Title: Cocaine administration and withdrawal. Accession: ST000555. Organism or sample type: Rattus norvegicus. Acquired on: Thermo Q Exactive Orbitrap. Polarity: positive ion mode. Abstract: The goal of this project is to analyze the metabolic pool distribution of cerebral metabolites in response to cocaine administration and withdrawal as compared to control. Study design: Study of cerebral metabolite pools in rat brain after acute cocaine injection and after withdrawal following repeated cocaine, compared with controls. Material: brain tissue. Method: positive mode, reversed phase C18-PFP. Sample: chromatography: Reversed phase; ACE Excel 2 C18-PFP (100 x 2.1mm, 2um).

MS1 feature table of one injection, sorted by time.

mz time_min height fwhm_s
399.9 2.19 1.8e5 2
205.1 2.19 3.0e7 2
408.9 2.19 1.6e6 2
188.2 2.19 2.3e5 2
817.0 2.19 1.2e5 2
408.2 2.20 1.9e5 2
288.2 2.21 2.7e5 2
281.2 2.21 1.2e5 2
256.1 2.22 2.6e5 2
316.3 2.27 1.2e5 2
301.3 2.27 1.0e5 2
459.6 2.28 3.2e5 3
367.9 2.28 1.4e5 3
481.9 2.29 2.6e5 2
612.3 2.29 1.6e5 2
130.2 2.33 2.1e6 2
375.1 2.42 1.4e5 3
114.2 2.43 3.4e5 3
413.0 2.43 1.3e5 2
610.4 2.43 1.0e5 2
300.1 2.43 3.1e5 3
813.0 2.43 1.1e5 2
261.2 2.44 1.7e5 2
596.2 2.45 1.2e5 2
354.1 2.46 2.3e5 2
95.8 2.48 1.8e5 5
481.0 2.49 1.3e5 3
227.2 2.50 3.8e5 18
181.0 2.50 1.0e5 20
197.0 2.50 6.8e5 2
198.1 2.50 2.4e5 2
536.3 2.52 1.8e5 3
736.3 2.52 1.3e5 3
416.1 2.52 8.1e5 3
187.0 2.52 5.7e5 2
552.8 2.52 5.0e5 3
363.3 2.52 1.5e5 2
402.5 2.52 1.1e5 4
361.1 2.52 1.1e5 2
169.2 2.53 7.0e6 2
